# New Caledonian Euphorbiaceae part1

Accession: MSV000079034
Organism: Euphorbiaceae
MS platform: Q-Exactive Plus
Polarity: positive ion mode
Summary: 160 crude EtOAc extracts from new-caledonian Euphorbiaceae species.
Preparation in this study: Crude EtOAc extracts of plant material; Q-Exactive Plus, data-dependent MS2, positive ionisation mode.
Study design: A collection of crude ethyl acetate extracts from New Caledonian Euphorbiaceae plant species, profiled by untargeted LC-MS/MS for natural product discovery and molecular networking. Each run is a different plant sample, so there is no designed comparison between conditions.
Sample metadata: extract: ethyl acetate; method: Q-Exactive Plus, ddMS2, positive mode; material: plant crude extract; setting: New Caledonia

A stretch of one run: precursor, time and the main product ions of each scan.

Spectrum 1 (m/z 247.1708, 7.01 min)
strong (>30%): 119.0864 133.1020 159.1177 177.0920 201.1649
medium (5-30%): 55.0553 69.0709 81.0709 93.0709 95.0865 105.0708 107.0864 109.1020 121.1021 131.0863 145.1021 147.1176 161.1333 163.0762 173.0968 173.1335 191.1080 202.1684 203.1807 229.1600 247.1704
weak (<5%): 57.0709 83.0864 134.1054 149.0974 151.0765 159.0817 160.1210 175.1496 178.0960 187.1128

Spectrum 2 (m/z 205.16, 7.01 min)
strong (>30%): 163.1126
medium (5-30%): 69.0709 93.0708 95.0865 107.0865 119.0864 121.1021 135.1176 145.1020 149.0970 161.1335 163.1489 164.1161 187.1493 205.1599
weak (<5%): 55.0189 55.0553 57.0709 81.0708 83.0502 83.0865 105.0708 108.0898 109.1020 113.9646 120.0896 123.0811 123.1179 131.0864 133.1021 134.1054 135.0814 137.0968 147.1177 149.1334 159.1177

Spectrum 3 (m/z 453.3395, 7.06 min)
strong (>30%): 63.9654 81.0709 93.0706 95.0864 107.0863 109.1019 119.0864 121.1018 133.1018 135.1174 145.1020 147.1175 149.1331 159.1176 161.1336 163.1492 173.1337 175.1491 177.1648 187.1496 189.1647 201.1646 213.1649 311.2377
medium (5-30%): 69.0707 105.0707 123.1178 131.0862 157.1020 163.1126 171.1178 199.1496 203.1805 215.1805 231.1753 407.3330

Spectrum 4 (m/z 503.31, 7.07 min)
strong (>30%): 236.1503 503.3159
medium (5-30%): 58.0661 144.1026 237.1538 484.4024
weak (<5%): 57.0709 59.0738 60.0818 67.0548 69.0705 71.0865 81.0704 83.0863 85.0291 85.1018 95.0864 97.1017 109.1017 113.0605 162.1130 238.1557 341.3069 342.3095 440.4131 485.4034

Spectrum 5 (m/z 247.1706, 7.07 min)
strong (>30%): 133.1021 159.1179 177.0921 201.1650
medium (5-30%): 55.0553 63.9179 69.0709 81.0709 93.0709 95.0865 105.0708 107.0865 109.1022 119.0864 121.1020 131.0866 134.1055 145.1020 147.1177 161.1336 163.0761 173.0973 173.1336 187.1491 191.1075 202.1686 203.1811 229.1604 247.1708
weak (<5%): 57.0708 83.0866 91.0551 149.0968 159.0816 178.0959 187.1129

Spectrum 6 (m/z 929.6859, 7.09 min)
strong (>30%): 416.3161
medium (5-30%): 417.3192 476.3375
weak (<5%): 86.0974 132.1027 154.0846 303.2305 477.3411

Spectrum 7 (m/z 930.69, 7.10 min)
strong (>30%): 416.3160 417.3192
medium (5-30%): 476.3375 477.3409
weak (<5%): 86.0973 132.1028 154.0849 303.2311 418.3224 478.3455

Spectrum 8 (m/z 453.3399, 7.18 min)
strong (>30%): 81.0709 93.0709 95.0865 107.0865 109.1021 119.0864 121.1021 123.1177 135.1176 137.1331 149.1333 161.1332 163.1492 175.1491 177.1647 189.1648 201.1646 203.1805 243.2119 407.3325
medium (5-30%): 69.0708 105.0707 133.1020 145.1021 147.1177 159.1176 173.1333 187.1491 213.1647 229.1963 239.1806 241.1966 253.1960 389.3239 435.3277 453.3412

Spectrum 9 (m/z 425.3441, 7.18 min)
strong (>30%): 81.0708 95.0864 109.1021 137.1332 229.1964 241.1962 243.2122 425.3445
medium (5-30%): 57.0709 69.0708 83.0865 93.0709 107.0864 119.0864 121.1019 123.1176 133.1019 135.1177 145.1020 147.1176 149.1333 159.1179 161.1333 163.1491 173.1333 175.1490 187.1489 189.1647 191.1804 203.1809 255.2116 275.2021 287.2022 289.2177 301.2172 379.3388

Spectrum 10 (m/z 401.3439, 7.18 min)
strong (>30%): 97.0657 109.0657
medium (5-30%): 57.0709 60.0454 69.0709 71.0865 81.0708 83.0501 83.0865 93.0709 95.0864 105.0710 107.0864 109.1020 119.0862 121.1021 123.0814 123.1176 133.1019 135.1175 147.1174 149.1335 159.1177 161.1337 177.1286 271.2074 325.2538 383.3336
weak (<5%): 97.1021 98.0690 110.0686 145.1020 163.1492 173.1340 175.1488 253.1962

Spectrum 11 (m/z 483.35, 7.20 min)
strong (>30%): 189.1649 423.3282
medium (5-30%): 89.0607 95.0865 107.0865 109.1021 119.0864 121.1021 133.1021 135.1177 147.1179 163.1491 173.1335 175.1492 187.1494 190.1682 205.1599 217.1602 233.1550 405.3168 422.3162 424.3317 483.3502
weak (<5%): 64.0279 81.0708 105.0708 145.1022 149.1335 159.1177 161.1335 177.1650 189.1289 191.1446 199.1494 215.1448 404.3046

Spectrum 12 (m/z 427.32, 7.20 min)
strong (>30%): 69.0709 95.0866
medium (5-30%): 55.0552 57.0710 67.0552 81.0709 83.0866 93.0708 97.1020 105.0707 107.0865 109.1022 119.0863 121.1022 123.1176 133.1020 135.1178 137.1333 138.1366 145.1020 147.1176 149.1337 159.1179 161.1333 163.1492 175.1498 185.1335 189.1650 199.1500 203.1447
weak (<5%): 82.0743 131.0863 173.1337 187.1496 230.2003 242.2009

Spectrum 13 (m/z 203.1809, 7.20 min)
strong (>30%): 95.0866 105.0710 109.1023 119.0866 133.1023 147.1179 203.1810
medium (5-30%): 63.9013 67.0553 69.0710 81.0710 83.0868 91.0553 93.0710 107.0867 121.1023 123.1178 134.1054 135.1180 148.1212 161.1337 175.1497
weak (<5%): 55.0553 57.0710 79.0552 84.9609 96.0900 97.1022 106.0743 110.1055 120.0902 145.1022 146.1058 159.1184 160.1257 162.1377

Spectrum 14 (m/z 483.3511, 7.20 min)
strong (>30%): 189.1652 423.3290 424.3324
medium (5-30%): 95.0866 107.0866 109.1022 119.0866 121.1023 133.1022 135.1178 147.1180 175.1495 177.1652 187.1496 190.1685 205.1603 217.1603 233.1554 234.1586 405.3183 406.3219 425.3370 483.3505
weak (<5%): 81.0710 105.0709 120.0899 145.1023 149.1336 161.1337 163.1494 173.1339 189.1297 199.1496 206.1637 215.1447 271.2076

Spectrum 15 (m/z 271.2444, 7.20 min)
strong (>30%): 81.0710 95.0867 105.0710 107.0867 109.1023 121.1023 149.1337 161.1337 175.1496 215.1811 271.2439
medium (5-30%): 57.0710 67.0553 69.0711 83.0867 93.0710 97.1024 111.1180 119.0867 123.1180 131.0868 133.1022 135.1179 137.1338 145.1023 147.1180 159.1182 163.1494 173.1339 177.1652 187.1496 189.1654 191.1810 201.1654 229.1967 243.2128

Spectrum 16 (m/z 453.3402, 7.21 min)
strong (>30%): 81.0711 95.0868 107.0868 109.1024 119.0867 121.1024 133.1023 135.1181 147.1181 149.1338 161.1339 175.1497 177.1651 187.1496 189.1654 201.1655 203.1814
medium (5-30%): 63.9046 69.0711 83.0868 86.0977 93.0711 105.0711 123.1181 137.1336 145.1025 149.0977 159.1182 163.1495 173.1339 190.1688 191.1812 199.1499 203.1447 215.1813 217.1609

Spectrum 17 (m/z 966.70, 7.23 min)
strong (>30%): 423.3290 424.3322 483.3506
medium (5-30%): 187.1494 189.1652 205.1603 233.1552 249.1864 484.3543
weak (<5%): 95.0865 105.0707 107.0868 119.0866 121.1024 133.1022 135.1178 145.1021 147.1179 161.1341 163.1496 173.1340 175.1492 177.1650 190.1684 206.1640 207.1760 217.1606 234.1588 250.1907 405.3181 406.3214 425.3352 485.3559

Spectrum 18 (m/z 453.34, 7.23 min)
strong (>30%): 81.0711 95.0866 107.0865 109.1023 119.0866 121.1022 133.1022 135.1180 145.1022 147.1179 149.1337 159.1180 161.1337 175.1493 177.1649 187.1496 189.1651 191.1805 201.1652 203.1813
medium (5-30%): 69.0710 83.0866 93.0709 105.0710 123.1179 137.0973 149.0974 157.1022 163.1492 173.1337 199.1499 215.1810 217.1601 219.1756 295.2450 407.3351

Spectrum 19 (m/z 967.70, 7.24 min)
strong (>30%): 423.3289 424.3322 483.3506 484.3541
medium (5-30%): 119.0865 187.1494 189.1651 190.1685 205.1602 233.1553 234.1587 249.1866 425.3353 485.3573
weak (<5%): 81.0709 95.0866 105.0709 107.0865 109.1023 121.1021 133.1022 135.1178 147.1177 163.1492 173.1341 175.1494 177.1652 188.1533 206.1635 207.1766 217.1603 218.1633 250.1900 405.3179 406.3218 426.3378

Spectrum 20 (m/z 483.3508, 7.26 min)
strong (>30%): 423.3279
medium (5-30%): 95.0864 119.0863 187.1493 189.1646 233.1544 405.3172 424.3315 483.3496
weak (<5%): 81.0709 105.0708 107.0864 109.1021 121.1020 133.1018 135.1179 145.1017 147.1176 161.1332 163.1492 173.1331 175.1492 177.1650 189.1287 190.1680 205.1596 207.1747 215.1442 217.1602 249.1861 271.2076 406.3199 465.3395

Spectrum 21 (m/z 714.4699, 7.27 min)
strong (>30%): 159.0765 307.1289
medium (5-30%): 141.0659 308.1320 325.1394
weak (<5%): 72.0449 107.0491 149.0598 160.0802 163.1119 177.0866 192.1020 219.1743 363.1921 455.1816

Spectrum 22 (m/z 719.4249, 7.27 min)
strong (>30%): 719.4243
medium (5-30%): 370.1993 441.2363
weak (<5%): 94.0269 163.0480 301.1789 371.2023 442.2405

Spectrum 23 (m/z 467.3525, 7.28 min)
strong (>30%): 81.0704 95.0859 105.0702 107.0860 109.1015 119.0858 121.1014 133.1012 135.1170 147.1168 149.1326 175.1482 189.1638 191.1795 277.1799
medium (5-30%): 69.0704 83.0860 93.0702 123.1170 131.0854 145.1014 159.1173 161.1327 163.1481 173.1324 177.1643 187.1482 191.1440 192.1831 201.1632 203.1796 205.1588 209.1900 215.1792 217.1591 467.3530

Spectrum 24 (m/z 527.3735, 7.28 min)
strong (>30%): 63.9237 95.0860 107.0859 109.1015 119.0854 133.1012 159.0766 159.1169 175.1483 177.1639 187.1482 189.1638 201.1637
medium (5-30%): 81.0704 93.0704 105.0703 121.1013 123.1172 131.0859 135.1169 145.1008 147.1164 161.1329 163.1481 171.1168 173.1325 177.0914 185.1327 191.1069 199.1481 213.1639 215.1796 217.1581 241.1946 293.2267 389.3208

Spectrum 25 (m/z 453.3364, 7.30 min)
strong (>30%): 81.0704 95.0860 105.0703 107.0859 109.1016 119.0858 121.1014 133.1013 135.1170 147.1169 149.1327 175.1482 177.1639 189.1639 191.1794 201.1638 203.1435 203.1790 217.1590 219.1743 407.3309
medium (5-30%): 64.0648 93.0703 123.1170 137.1324 145.1014 159.1168 161.1328 163.1482 173.1321 187.1483 199.1482 221.1536 389.3210 435.3274 453.3389

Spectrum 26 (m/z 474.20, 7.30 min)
strong (>30%): 159.0765
medium (5-30%): 72.0450 107.0495 141.0659 160.0801
weak (<5%): 73.0483 87.0445 88.0398 108.0528 142.0697 161.0816 192.1019 193.0861

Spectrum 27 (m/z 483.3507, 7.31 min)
strong (>30%): 423.3290
medium (5-30%): 95.0866 119.0867 121.1021 175.1494 187.1496 189.1652 205.1605 233.1552 405.3180 424.3321 483.3520
weak (<5%): 81.0709 105.0708 107.0865 109.1023 123.1180 133.1021 135.1180 145.1022 147.1176 149.0974 149.1337 161.1334 163.1130 163.1492 173.1336 177.1292 177.1653 189.1289 190.1688 199.1499 203.1449 215.1449 217.1602 271.2086

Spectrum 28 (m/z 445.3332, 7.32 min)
strong (>30%): 69.0707
medium (5-30%): 55.0551 57.0707 64.0621 81.0707 83.0863 93.0706 95.0862 107.0862 109.1017 121.1019 131.0861 133.1016 135.1173 145.1015 147.1174 149.1327 159.1171 191.1071 239.1797
weak (<5%): 64.0658 70.0740 97.1019 105.0706 119.0860 123.1174 125.1329 161.1330 163.1487 173.1335 185.1334 187.1489 193.1227 199.1487 385.3117 409.3106

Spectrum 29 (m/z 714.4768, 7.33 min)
strong (>30%): 159.0774 307.1307
medium (5-30%): 141.0667 308.1345
weak (<5%): 57.0708 63.9342 63.9379 72.0453 81.0707 107.0499 149.0605 160.0810 163.1127 177.0882 192.1027 219.1758 259.1702 280.2656 325.1415 363.1938 455.1848

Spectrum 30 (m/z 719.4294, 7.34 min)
strong (>30%): 719.4281
medium (5-30%): 370.2009 441.2383
weak (<5%): 81.0709 83.0865 94.0274 95.0866 105.0709 119.0866 121.1024 133.1023 163.0489 301.1810 371.2066 442.2401

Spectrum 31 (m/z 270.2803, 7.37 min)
strong (>30%): 270.2802
medium (5-30%): 57.0708 71.0864 88.0765 102.0921
weak (<5%): 55.0551 63.9881 67.0551 69.0708 74.0609 81.0708 83.0864 85.1020 93.0706 95.0864 97.1020 100.0764 105.0706 107.0861 109.1019 116.1078 119.0862 121.1018 123.1175 130.1235 133.1016 147.1172 158.1546 159.1172 161.1334 171.1174 173.1331 197.1336 211.1488 252.1836 253.1961

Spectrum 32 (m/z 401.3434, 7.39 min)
strong (>30%): 97.0656 109.0655
medium (5-30%): 64.0028 69.0708 81.0707 83.0501 83.0863 95.0863 107.0863 109.1019 110.0686 121.1017 123.0810 123.1175 133.1020 135.1176 147.1174 149.1331 159.1176
weak (<5%): 55.0551 57.0708 67.0551 71.0865 93.0705 97.1018 98.0689 111.1175 119.0864 145.1018 161.1331 173.1330 175.1487 177.1283 185.1335 299.2390 383.3318

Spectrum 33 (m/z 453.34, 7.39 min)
strong (>30%): 81.0707 95.0863 105.0707 107.0863 109.1019 119.0861 121.1018 133.1018 135.1174 147.1174 149.1330 161.1332 163.1488 175.1488 177.1647 189.1645 191.1804 201.1646 203.1802 217.1596 407.3327
medium (5-30%): 69.0707 93.0707 123.1174 137.1330 145.1018 159.1172 173.1333 185.1335 187.1488 203.1441 213.1646 215.1799 257.1915 389.3216 435.3265

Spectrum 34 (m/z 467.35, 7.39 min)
strong (>30%): 95.0863 105.0706 107.0863 119.0862 121.1019 133.1018 147.1173 189.1645 277.1807
medium (5-30%): 64.0124 69.0707 81.0707 83.0863 93.0706 109.1019 123.1174 131.0863 135.1174 145.1016 149.1330 159.1175 161.1331 163.1487 173.1331 175.1489 177.1644 187.1491 190.1678 191.1436 191.1802 201.1647 203.1804 217.1595 278.1844 407.3333 467.3563

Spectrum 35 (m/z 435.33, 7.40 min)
strong (>30%): 81.0707 95.0863 105.0706 107.0862 109.1019 119.0862 121.1018 133.1017 135.1173 145.1017 147.1174 149.1331 159.1173 161.1331 163.1487 173.1332 175.1488 187.1489 189.1644 199.1489 201.1646 213.1646 215.1802 389.3217 435.3283
medium (5-30%): 69.0707 93.0706 123.1174 131.0862 157.1016 171.1173 177.1646 185.1333 203.1803 227.1805 253.1955

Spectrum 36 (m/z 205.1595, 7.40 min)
strong (>30%): 107.0862 147.1173 163.1123 187.1488 205.1595
medium (5-30%): 69.0708 81.0707 83.0863 93.0706 95.0863 105.0705 109.0656 109.1019 119.0862 121.1018 131.0861 133.1018 135.0810 135.1176 145.1018 148.1207 149.0967 149.1334 159.1173 161.1331 163.1486 164.1157 188.1520
weak (<5%): 55.0550 57.0706 120.0898 123.0809 123.1174 134.1051 137.0967 177.1642

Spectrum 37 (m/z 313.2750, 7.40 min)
strong (>30%): 57.0344 57.0708 71.0864 85.1020 95.0863
medium (5-30%): 55.0552 63.8858 67.0551 69.0708 81.0707 83.0863 89.0604 97.1020 109.1019 123.1174 313.2759
weak (<5%): 58.0741 72.0897 85.0655 93.0705 96.0897 99.1173 103.0762 107.0862 110.1048 111.1176 117.0916 121.1017 137.1332 257.2489 267.2111

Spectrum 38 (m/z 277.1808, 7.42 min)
strong (>30%): 105.0706 119.0862 133.1017 147.1173 189.1644
medium (5-30%): 55.0551 67.0551 69.0707 79.0550 81.0707 83.0864 93.0706 95.0863 107.0862 109.1018 121.1017 131.0857 134.1049 135.1172 145.1014 148.1205 160.1255 161.1330 190.1678 277.1811
weak (<5%): 57.0707 71.0862 91.0549 95.0499 106.0741 108.0897 120.0893 146.1095 149.1337 159.1174 231.1756

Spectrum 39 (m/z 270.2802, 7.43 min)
strong (>30%): 270.2802
medium (5-30%): 57.0708 88.0765 95.0863 102.0921 109.1019
weak (<5%): 67.0551 69.0708 71.0864 74.0609 81.0708 83.0864 85.1020 93.0706 97.1019 100.0763 105.0708 107.0865 116.1078 119.0863 121.1018 123.1175 130.1235 133.1018 135.1178 145.1015 147.1178 149.1329 158.1548 159.1174 161.1330 163.1485 175.1485 189.1644 201.1650 215.1811

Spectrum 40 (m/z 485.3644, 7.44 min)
strong (>30%): 95.0863 175.1487 189.1645 203.1438 205.1593 217.1598 425.3431
medium (5-30%): 69.0708 81.0707 83.0864 93.0707 105.0706 107.0862 109.1018 119.0863 121.1017 123.1174 133.1017 135.1173 147.1176 149.1330 161.1334 163.1491 177.1642 187.1492 201.1280 201.1644 221.1543 253.1974 271.2069 329.2486 355.2653 407.3339 424.3296 426.3465 485.3675
